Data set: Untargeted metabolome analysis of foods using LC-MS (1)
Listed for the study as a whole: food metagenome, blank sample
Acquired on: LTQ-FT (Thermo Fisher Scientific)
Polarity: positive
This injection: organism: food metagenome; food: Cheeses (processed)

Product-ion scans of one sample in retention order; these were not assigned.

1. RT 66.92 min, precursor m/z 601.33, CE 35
m/e        rel_int
---------------------
582.4574   9.3
577.6166   2.5
565.3400   6.0
552.2977   6.0
546.5043   4.5
545.8765   2.2
545.0991   100.0
542.0256   3.7
536.9955   2.8
534.1125   3.5
471.4355   2.0
466.1138   3.2
443.5433   3.3
425.3990   3.1
381.2141   6.6
355.3257   4.4
268.1589   2.0

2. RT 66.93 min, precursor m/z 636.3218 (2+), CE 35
m/e        rel_int
---------------------
1107.3827  93.3
1106.3892  78.4
1006.9502  22.7
958.8518   23.7
953.8438   33.2
906.0774   20.9
882.3787   19.2
806.4810   47.1
788.5901   12.3
781.3945   24.0
736.4292   33.3
735.2585   32.8
717.5645   32.8
619.5370   13.9
618.7056   14.8
568.4802   69.4
554.0807   80.2
537.4419   44.2
526.7847   12.6
491.4572   18.1
466.2294   100.0
318.8151   13.1

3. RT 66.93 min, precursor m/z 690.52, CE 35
m/e        rel_int
---------------------
672.6711   2.9
669.2054   3.2
655.2803   3.4
645.3780   3.1
607.9728   4.6
574.8948   3.0
568.4096   6.8
549.5533   100.0
473.1746   2.5

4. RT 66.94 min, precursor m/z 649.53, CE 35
m/e        rel_int
---------------------
631.5096   61.0
614.0059   16.8
612.1082   18.6
603.0787   16.7
592.5776   36.2
589.6807   20.8
551.2642   6.2
531.9834   18.8
519.2837   10.2
516.7818   21.3
503.0451   18.0
486.8043   22.1
481.4835   18.2
436.6520   20.8
433.1973   10.4
329.1772   6.3
326.3078   21.3
271.1309   18.5
184.0610   100.0

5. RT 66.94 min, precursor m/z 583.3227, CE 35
m/e        rel_int
---------------------
567.1142   7.2
566.4186   3.5
565.3160   100.0
554.8528   11.8
550.1111   19.4
538.4604   5.6
537.5588   4.3
532.9460   2.9
528.3365   5.9
526.7061   24.9
509.2003   2.1
494.9403   13.9
486.3658   2.4
481.3570   3.0
428.7750   8.1
417.0710   2.3
357.9919   3.4
341.3778   26.2
323.3630   5.7

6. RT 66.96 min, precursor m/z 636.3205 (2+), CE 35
m/e        rel_int
---------------------
1107.3071  20.9
1106.4200  100.0
960.3171   22.2
959.5479   30.9
954.4351   21.0
953.5071   26.9
883.6165   24.9
882.3967   38.9
806.3993   17.8
781.5309   8.0
734.5171   12.7
718.4264   7.0
689.4244   7.2
648.4077   9.8
570.3980   15.5
554.2020   28.0
538.2623   25.6
537.1309   38.8
466.4319   6.4
390.0471   36.8
323.1641   7.9
313.3090   12.7

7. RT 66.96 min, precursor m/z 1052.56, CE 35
m/e        rel_int
---------------------
887.5200   48.4
869.6406   17.1
859.6750   3.8
806.4930   19.4
778.3954   2.9
735.4954   100.0
661.5847   5.3
570.4569   9.4
562.4010   2.6
544.3479   4.2
542.4656   16.4
526.4003   3.6
491.4713   17.4
420.0419   4.6
415.3760   2.5
325.9308   2.2

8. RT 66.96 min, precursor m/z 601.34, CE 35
m/e        rel_int
---------------------
592.2417   3.9
583.2493   18.0
582.4996   3.5
564.9444   7.4
555.8144   10.0
555.0719   3.6
550.1443   4.1
545.0451   100.0
543.3936   8.6
513.6836   4.0
503.4443   8.4
495.5646   10.8
493.7713   6.2
491.1703   3.5
486.3880   4.2
476.2846   9.6
475.4570   4.3
467.1148   7.4
439.3804   4.8
355.4042   6.4
274.0947   4.0
265.2780   3.6

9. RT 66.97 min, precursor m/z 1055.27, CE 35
m/e        rel_int
---------------------
1038.1034  48.6
1036.4314  42.9
1025.6777  65.3
997.0135   79.4
995.9998   18.1
989.5818   21.4
956.6638   23.2
940.1951   70.6
939.2632   100.0
919.2117   32.7
911.2931   16.6
899.7811   23.9
898.4921   45.9
890.5598   19.0
889.6461   36.9
883.6638   20.4
807.6879   35.7
785.5770   29.1
742.5511   19.9
736.7111   46.6
735.7591   39.8
492.2230   27.9

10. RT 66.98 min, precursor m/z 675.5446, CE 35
m/e        rel_int
---------------------
658.5570   71.8
643.4977   19.4
611.9559   25.3
589.6929   7.2
583.7798   11.7
571.2850   18.1
537.1368   100.0
512.5132   30.2
456.7181   28.5
427.4739   28.1
384.0461   23.7
293.2302   22.4
263.1466   8.0

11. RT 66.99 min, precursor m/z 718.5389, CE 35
m/e        rel_int
---------------------
577.6265   100.0
576.4016   2.0

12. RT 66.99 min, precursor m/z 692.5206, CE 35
m/e        rel_int
---------------------
676.0577   7.1
651.5673   2.7
650.8603   2.5
648.3228   6.2
616.4830   5.6
596.6432   3.1
574.6667   4.4
551.6491   100.0
550.6021   4.6
549.6332   2.5
226.9966   2.3

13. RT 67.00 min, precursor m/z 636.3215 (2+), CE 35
m/e        rel_int
---------------------
1108.3037  23.5
1107.3496  100.0
1106.1648  14.3
960.3506   42.2
959.4080   13.1
954.5211   39.6
953.4556   11.3
883.3376   43.1
882.3279   29.7
806.4615   22.2
736.5003   14.3
718.6130   12.9
717.3828   12.1
570.6923   12.8
554.3582   83.8
538.3495   24.4
537.1920   32.1
466.0857   19.6
391.2191   18.2
390.2656   35.4
319.1487   17.8
313.1862   17.0

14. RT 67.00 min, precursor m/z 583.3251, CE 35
m/e        rel_int
---------------------
572.6266   9.3
568.1595   3.8
565.3267   100.0
557.7370   6.5
555.7897   7.3
550.6016   5.6
543.0711   3.0
540.8791   2.8
534.1688   4.9
529.9814   3.0
525.4841   2.5
524.3790   2.5
509.3923   2.4
460.8492   2.4
459.5147   2.8
444.1552   4.0
437.4816   2.8
436.4419   2.6
378.7393   2.2
341.4124   24.1
308.7092   2.7
280.2260   4.1

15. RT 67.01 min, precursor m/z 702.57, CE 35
m/e        rel_int
---------------------
689.7526   15.9
684.6204   55.7
683.8717   32.4
674.6175   30.2
668.3547   19.6
650.4331   22.3
632.3452   17.2
615.4257   40.8
610.3539   20.5
600.4431   23.7
577.5517   33.5
561.6505   100.0
527.0345   15.2
511.9797   19.8
502.4002   26.7
489.7323   49.7
479.4019   18.7
457.3300   23.7
420.4030   17.5
365.2460   29.9
364.0969   16.0
285.2670   15.6

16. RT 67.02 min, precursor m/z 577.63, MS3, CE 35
m/e        rel_int
---------------------
503.8409   87.5
340.5446   12.4
321.4391   10.7
297.3684   16.2
265.5144   100.0
263.2454   17.7
257.5700   9.5
251.3017   11.4
247.2566   66.9
239.1994   40.1
238.3431   12.0
221.3596   22.0
205.0682   9.5

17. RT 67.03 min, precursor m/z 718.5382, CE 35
m/e        rel_int
---------------------
577.5541   100.0

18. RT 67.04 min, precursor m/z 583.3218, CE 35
m/e        rel_int
---------------------
573.8708   6.7
565.3486   100.0
560.4766   3.4
555.4079   16.1
550.0712   6.0
545.4732   7.5
539.2917   4.2
535.4949   4.5
531.9359   5.6
524.6509   4.4
519.9881   3.2
501.0173   6.7
469.3476   5.2
465.8042   4.1
464.1149   3.5
435.4592   3.6
431.8561   10.7
430.7335   3.8
378.1769   4.9
369.4296   3.5
313.3293   3.4
246.9309   3.4

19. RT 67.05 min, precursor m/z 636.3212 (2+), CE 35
m/e        rel_int
---------------------
1108.2198  11.9
1107.3823  100.0
1106.4856  33.0
961.2961   21.0
960.3008   57.3
959.3683   23.4
954.5862   45.8
953.5872   12.6
884.4406   11.7
883.4759   53.8
882.4561   43.0
735.9513   12.5
718.5007   14.1
710.1556   13.5
597.3118   8.1
554.1373   65.7
518.4299   8.6
391.2861   18.5
390.0817   29.4
320.1071   8.1
319.0199   13.3
313.2202   14.1

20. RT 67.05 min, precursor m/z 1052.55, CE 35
m/e        rel_int
---------------------
982.7360   26.9
887.2791   63.3
806.2695   40.5
770.5564   26.6
735.4100   100.0
689.2089   6.1
669.7655   8.5
595.5808   15.1
562.1565   16.6
491.1711   23.3

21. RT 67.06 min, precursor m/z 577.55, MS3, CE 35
m/e        rel_int
---------------------
521.7394   13.7
503.4910   21.9
451.5468   13.4
341.5683   10.9
321.3302   6.1
297.2331   35.8
285.5668   9.5
265.3217   100.0
247.3239   26.6
221.2097   27.4
187.1521   21.2

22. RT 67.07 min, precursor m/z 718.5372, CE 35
m/e        rel_int
---------------------
577.5950   100.0
576.8013   8.2

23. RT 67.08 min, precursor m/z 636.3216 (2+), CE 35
m/e        rel_int
---------------------
1108.3684  16.3
1107.4641  48.6
1106.3774  30.6
961.2343   9.0
960.1921   42.1
959.3897   21.4
954.6201   60.0
953.4697   58.7
884.5120   42.4
883.3698   100.0
882.7097   44.0
807.7852   10.8
783.4625   16.9
719.4592   7.0
618.8451   16.4
554.3421   90.7
391.3110   26.6
390.1195   58.3
319.0630   11.0
314.2191   23.9
313.2489   20.9
265.4794   9.2

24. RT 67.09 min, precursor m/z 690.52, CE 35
m/e        rel_int
---------------------
681.9919   15.7
681.2398   5.1
672.8600   5.7
672.1921   7.7
641.1008   17.8
620.3731   4.6
616.8721   2.9
613.0894   5.6
608.2635   25.5
598.6578   7.1
573.2912   3.7
549.5515   100.0
483.4103   2.3
481.0134   4.6
436.1826   3.3
427.1791   2.9
269.1819   2.6

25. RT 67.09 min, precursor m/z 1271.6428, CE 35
m/e        rel_int
---------------------
1235.3960  18.0
1079.6292  19.5
1073.7191  100.0

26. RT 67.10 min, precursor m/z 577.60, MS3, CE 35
m/e        rel_int
---------------------
503.5779   25.6
376.9168   13.9
364.5284   17.3
321.3981   4.5
313.3119   14.1
303.3981   14.0
265.3352   100.0
247.9197   7.9
247.0896   17.0
239.0272   34.8
237.1324   7.2
223.1147   9.7
221.3538   6.6

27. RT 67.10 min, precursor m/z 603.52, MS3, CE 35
m/e        rel_int
---------------------
511.9135   5.9
339.3175   13.2
307.2938   32.3
279.3746   10.2
265.3547   100.0
247.3399   62.1
204.9479   7.2
201.1653   20.8
191.1369   8.3

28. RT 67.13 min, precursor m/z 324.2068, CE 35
m/e        rel_int
---------------------
268.1627   100.0
212.1388   2.3

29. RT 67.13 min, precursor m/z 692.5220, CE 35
m/e        rel_int
---------------------
675.2391   2.6
667.9294   4.0
656.1993   5.1
653.5051   2.1
620.8296   2.2
609.9714   3.0
551.5710   100.0
549.5425   2.2
524.2767   3.3
453.2548   6.7
361.2036   2.3

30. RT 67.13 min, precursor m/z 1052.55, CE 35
m/e        rel_int
---------------------
1034.5648  5.3
1021.7202  49.8
1006.9391  2.4
915.4454   2.3
887.4205   48.3
859.5972   3.7
806.6241   15.1
791.7429   3.1
788.3330   13.5
735.3578   100.0
706.7340   3.0
646.8017   7.6
601.0549   5.1
570.2397   2.6
562.4216   14.8
542.2846   9.1
491.2791   11.6
